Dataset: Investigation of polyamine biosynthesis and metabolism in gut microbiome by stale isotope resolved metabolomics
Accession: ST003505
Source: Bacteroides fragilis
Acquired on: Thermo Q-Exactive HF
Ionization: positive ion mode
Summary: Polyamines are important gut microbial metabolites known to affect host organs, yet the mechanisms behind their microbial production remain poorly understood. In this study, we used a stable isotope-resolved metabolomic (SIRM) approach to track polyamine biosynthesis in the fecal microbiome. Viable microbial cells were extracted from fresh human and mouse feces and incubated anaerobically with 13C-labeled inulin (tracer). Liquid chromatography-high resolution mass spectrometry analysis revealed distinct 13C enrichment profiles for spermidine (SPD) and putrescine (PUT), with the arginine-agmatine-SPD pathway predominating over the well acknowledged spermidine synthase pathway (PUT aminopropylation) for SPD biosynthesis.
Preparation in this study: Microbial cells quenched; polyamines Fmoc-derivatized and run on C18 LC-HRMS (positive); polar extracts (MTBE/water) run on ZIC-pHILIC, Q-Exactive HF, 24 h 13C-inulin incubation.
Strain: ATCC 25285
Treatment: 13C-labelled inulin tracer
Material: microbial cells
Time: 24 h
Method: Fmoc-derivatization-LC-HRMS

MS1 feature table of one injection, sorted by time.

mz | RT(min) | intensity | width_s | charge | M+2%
320.9510 | 1.14 | 3.2e6 | 11 | - | -
249.0846 | 1.14 | 2.7e6 | 11 | - | -
295.1956 | 1.14 | 2.3e6 | 13 | - | -
299.1003 | 1.14 | 2.2e6 | 12 | - | -
272.1857 | 1.14 | 1.6e6 | 13 | - | -
317.2155 | 1.14 | 1.3e6 | 13 | - | -
385.2444 | 1.14 | 1.1e6 | 10 | - | -
183.1129 | 1.14 | 1.0e6 | 17 | - | -
666.0456 | 1.14 | 8.8e5 | 12 | - | -
290.9910 | 1.15 | 1.5e6 | 14 | - | -
220.1464 | 1.15 | 1.2e6 | 10 | - | -
107.0495 | 1.16 | 1.1e6 | 17 | - | -
144.0809 | 1.16 | 1.0e6 | 10 | - | -
104.0580 | 1.16 | 8.2e5 | 10 | - | -
185.1286 | 1.17 | 6.4e6 | 19 | - | -
199.1078 | 1.17 | 6.1e6 | 20 | 1 | -
113.0349 | 1.17 | 5.3e6 | 26 | - | -
139.0867 | 1.17 | 3.2e6 | 14 | - | -
211.1079 | 1.17 | 3.0e6 | 19 | - | -
99.0445 | 1.17 | 2.4e6 | 20 | - | -
195.1130 | 1.17 | 2.3e6 | 17 | - | -
379.1483 | 1.17 | 2.1e6 | 14 | - | -
157.0973 | 1.17 | 2.1e6 | 19 | - | -
290.7915 | 1.17 | 1.7e6 | 12 | - | -
116.0709 | 1.17 | 1.6e6 | 17 | - | -
362.9867 | 1.17 | 1.4e6 | 10 | - | -
121.0650 | 1.17 | 1.3e6 | 120 | - | -
465.2311 | 1.17 | 1.1e6 | 11 | - | -
252.1537 | 1.17 | 9.2e5 | 16 | - | -
159.0918 | 1.17 | 9.1e5 | 13 | - | -
362.1688 | 1.17 | 8.8e5 | 8 | - | -
182.0816 | 1.17 | 8.3e5 | 16 | - | -
171.1129 | 1.18 | 8.2e6 | 18 | - | -
185.0922 | 1.18 | 3.8e6 | 22 | - | -
143.0816 | 1.18 | 3.1e6 | 13 | - | -
328.2230 | 1.18 | 2.3e6 | 11 | - | -
313.5982 | 1.18 | 2.2e6 | 12 | - | -
87.0446 | 1.18 | 2.0e6 | 15 | - | -
276.1344 | 1.18 | 1.4e6 | 14 | - | -
149.0598 | 1.18 | 1.3e6 | 11 | - | -
427.9989 | 1.18 | 1.3e6 | 6 | - | -
284.1857 | 1.18 | 1.1e6 | 11 | - | -
283.1752 | 1.18 | 1.1e6 | 14 | - | -
395.2149 | 1.18 | 1.0e6 | 11 | - | -
91.0548 | 1.18 | 1.0e6 | 17 | - | -
167.0815 | 1.18 | 9.9e5 | 14 | - | -
242.1501 | 1.18 | 9.8e5 | 10 | - | -
331.7066 | 1.18 | 8.4e5 | 9 | - | -
231.0742 | 1.18 | 8.0e5 | 11 | - | -
529.0372 | 1.19 | 8.1e6 | 17 | 1 | -
86.0606 | 1.19 | 5.9e6 | 11 | - | -
229.1185 | 1.19 | 3.0e6 | 16 | - | -
262.1187 | 1.19 | 3.0e6 | 16 | 1 | -
321.1310 | 1.19 | 2.7e6 | 10 | - | -
460.0156 | 1.19 | 2.3e6 | 18 | - | -
228.1344 | 1.19 | 1.5e6 | 17 | - | -
371.2277 | 1.19 | 1.5e6 | 16 | - | -
185.1150 | 1.19 | 1.4e6 | 13 | - | -
277.1183 | 1.19 | 1.3e6 | 16 | - | -
323.0067 | 1.19 | 9.7e5 | 20 | - | -
102.0918 | 1.19 | 9.5e5 | 15 | - | -
153.1023 | 1.19 | 9.0e5 | 14 | - | -
459.2800 | 1.19 | 8.7e5 | 15 | - | -
195.0765 | 1.19 | 8.4e5 | 18 | - | -
392.0280 | 1.19 | 2.5e6 | 14 | - | -
415.2540 | 1.19 | 1.4e6 | 14 | - | -
235.1079 | 1.19 | 1.2e6 | 18 | - | -
130.0653 | 1.19 | 9.3e5 | 17 | - | -
258.1239 | 1.19 | 8.6e5 | 11 | - | -
130.0501 | 1.21 | 2.1e6 | 19 | - | -
127.0504 | 1.21 | 1.4e6 | 25 | - | -
181.0974 | 1.22 | 1.6e6 | 15 | - | -
198.1319 | 1.22 | 1.4e6 | 19 | - | -
127.0392 | 1.22 | 9.0e5 | 42 | - | -
297.0495 | 1.22 | 8.6e5 | 12 | - | -
261.1235 | 1.23 | 8.0e6 | 18 | 1 | -
227.1391 | 1.23 | 4.8e6 | 19 | - | -
243.1341 | 1.23 | 3.5e6 | 15 | 1 | 80
201.1235 | 1.23 | 3.3e6 | 20 | - | -
229.1008 | 1.23 | 2.0e6 | 17 | - | -
219.1130 | 1.23 | 2.0e6 | 18 | - | -
230.0605 | 1.24 | 1.1e6 | 20 | - | -
345.0874 | 1.24 | 1.0e6 | 14 | - | -
545.0111 | 1.24 | 9.0e5 | 17 | - | -
153.0408 | 1.26 | 3.7e6 | 20 | - | -
195.0079 | 1.26 | 2.0e6 | 18 | - | -
213.0184 | 1.26 | 1.7e6 | 17 | - | -
236.0343 | 1.26 | 1.4e6 | 12 | - | -
252.0067 | 1.26 | 1.1e6 | 20 | - | -
227.1027 | 1.26 | 1.0e6 | 14 | - | -
220.0568 | 1.26 | 9.4e5 | 17 | - | -
296.0459 | 1.27 | 7.8e6 | 14 | - | -
210.9802 | 1.27 | 1.7e6 | 26 | - | -
273.0298 | 1.29 | 7.1e6 | 17 | 1 | -
218.9744 | 1.32 | 1.1e6 | 23 | - | -
171.9921 | 1.34 | 8.8e5 | 32 | - | -
197.0409 | 1.35 | 8.9e5 | 25 | - | -
98.5125 | 1.36 | 1.2e6 | 10 | - | -
99.5316 | 1.38 | 2.8e6 | 12 | - | -
125.9865 | 1.43 | 1.7e6 | 12 | - | -
228.0277 | 1.44 | 8.9e5 | 26 | 1 | -
204.0085 | 1.45 | 4.6e6 | 26 | 1 | -
98.5125 | 1.45 | 1.4e6 | 4 | - | -
113.9640 | 1.45 | 1.1e6 | 16 | - | -
116.0345 | 1.46 | 8.0e6 | 18 | 1 | -
106.9923 | 1.46 | 8.7e5 | 8 | - | -
102.0135 | 1.48 | 5.7e6 | 12 | - | -
182.0683 | 1.51 | 1.1e6 | 119 | - | -
140.0683 | 1.51 | 1.1e6 | 23 | - | -
102.0135 | 1.52 | 6.3e6 | 4 | - | -
98.5125 | 1.52 | 1.4e6 | 6 | - | -
97.0081 | 1.53 | 1.5e6 | 9 | - | -
118.0865 | 1.53 | 1.1e6 | 6 | - | -
132.1021 | 1.57 | 3.1e6 | 10 | - | -
88.0237 | 1.57 | 8.2e5 | 8 | - | -
116.0345 | 1.60 | 5.9e6 | 7 | - | -
97.0081 | 1.60 | 1.8e6 | 7 | - | -
106.9923 | 1.60 | 1.1e6 | 8 | - | -
118.0866 | 1.61 | 1.3e6 | 5 | - | -
82.5377 | 1.62 | 1.6e6 | 19 | - | -
98.5125 | 1.62 | 1.5e6 | 20 | - | -
143.9969 | 1.62 | 1.0e6 | 15 | - | -
79.0185 | 1.63 | 1.2e6 | 46 | - | -
102.0135 | 1.64 | 7.7e6 | 6 | - | -
84.9603 | 1.64 | 2.2e6 | 17 | - | -
100.0398 | 1.66 | 8.5e5 | 49 | - | -
99.0445 | 1.67 | 1.5e6 | 18 | - | -
116.0345 | 1.69 | 5.5e6 | 9 | - | -
106.9923 | 1.69 | 1.2e6 | 5 | - | -
181.0649 | 1.70 | 7.9e6 | 144 | - | -
102.0135 | 1.70 | 7.6e6 | 5 | - | -
205.0289 | 1.70 | 1.6e6 | 16 | - | -
97.0081 | 1.71 | 2.0e6 | 6 | - | -
88.0237 | 1.71 | 8.6e5 | 8 | - | -
106.9923 | 1.76 | 1.2e6 | 10 | - | -
102.0135 | 1.78 | 7.3e6 | 3 | - | -
84.9603 | 1.78 | 2.2e6 | 8 | - | -
97.0081 | 1.82 | 2.2e6 | 5 | - | -
102.0134 | 1.83 | 8.0e6 | 4 | - | -
84.9603 | 1.83 | 2.4e6 | 7 | - | -
116.0345 | 1.86 | 4.0e6 | 4 | - | -
113.9640 | 1.87 | 1.5e6 | 44 | - | -
88.0237 | 1.89 | 8.2e5 | 8 | - | -
90.5264 | 1.90 | 4.7e6 | 27 | - | -
82.5377 | 1.90 | 1.7e6 | 11 | - | -
148.0186 | 1.91 | 4.3e6 | 35 | - | -
101.0800 | 1.92 | 1.5e6 | 5 | - | -
84.9603 | 1.94 | 2.4e6 | 3 | - | -
106.9923 | 1.94 | 1.2e6 | 4 | - | -
130.1592 | 1.95 | 1.4e6 | 67 | - | -
98.5125 | 1.96 | 1.4e6 | 5 | - | -
116.0345 | 1.98 | 3.4e6 | 8 | - | -
78.9977 | 2.00 | 2.0e6 | 48 | - | -
84.9603 | 2.02 | 2.4e6 | 8 | - | -
97.0081 | 2.02 | 2.3e6 | 15 | - | -
98.5125 | 2.04 | 1.6e6 | 58 | - | -
90.5264 | 2.05 | 5.7e6 | 10 | - | -
99.5316 | 2.05 | 5.3e6 | 60 | - | -
125.9865 | 2.05 | 4.1e6 | 51 | - | -
82.5377 | 2.05 | 2.2e6 | 6 | - | -
113.0349 | 2.05 | 1.2e6 | 21 | - | -
79.0185 | 2.06 | 1.2e6 | 4 | - | -
120.0810 | 2.08 | 1.1e6 | 19 | - | -
102.0135 | 2.09 | 7.7e6 | 4 | - | -
116.0345 | 2.11 | 3.1e6 | 8 | - | -
106.9923 | 2.12 | 1.4e6 | 45 | - | -
102.0134 | 2.16 | 8.1e6 | 2 | - | -
79.0185 | 2.16 | 1.2e6 | 5 | - | -
188.0707 | 2.19 | 6.7e6 | 15 | 1 | -
205.0973 | 2.19 | 4.9e6 | 15 | 1 | -
195.1129 | 2.19 | 1.3e6 | 18 | 1 | -
316.2119 | 2.19 | 1.1e6 | 14 | - | -
97.0081 | 2.20 | 2.4e6 | 9 | - | -
101.0795 | 2.20 | 1.7e6 | 6 | - | -
149.9529 | 2.20 | 1.6e6 | 197 | - | -
171.1129 | 2.25 | 3.6e6 | 34 | 1 | -
148.0186 | 2.29 | 4.7e6 | 19 | - | -
97.0081 | 2.29 | 2.5e6 | 22 | - | -
84.9603 | 2.29 | 2.5e6 | 16 | - | -
78.9977 | 2.29 | 2.1e6 | 12 | - | -
118.0865 | 2.30 | 1.7e6 | 146 | - | -
79.0185 | 2.30 | 1.2e6 | 18 | - | -
88.0237 | 2.30 | 9.5e5 | 32 | - | -
116.0345 | 2.31 | 2.3e6 | 27 | - | -
113.0348 | 2.32 | 8.8e5 | 3 | - | -
84.9603 | 2.34 | 2.4e6 | 6 | - | -
113.9640 | 2.34 | 1.3e6 | 4 | - | -
82.5377 | 2.36 | 1.8e6 | 18 | - | -
139.9822 | 2.39 | 1.0e6 | 153 | - | -
82.5377 | 2.40 | 1.9e6 | 13 | - | -
101.0796 | 2.40 | 1.5e6 | 2 | 1 | -
113.9640 | 2.43 | 1.4e6 | 8 | - | -
130.9666 | 2.43 | 8.8e5 | 162 | - | -
151.9498 | 2.45 | 9.2e5 | 186 | - | -
88.0237 | 2.53 | 9.1e5 | 5 | - | -
130.1592 | 2.57 | 1.2e6 | 4 | - | -
125.9865 | 2.60 | 3.8e6 | 18 | - | -
84.9603 | 2.60 | 2.5e6 | 16 | - | -
113.0349 | 2.60 | 1.0e6 | 27 | - | -
198.0010 | 2.60 | 2.0e6 | 229 | - | -
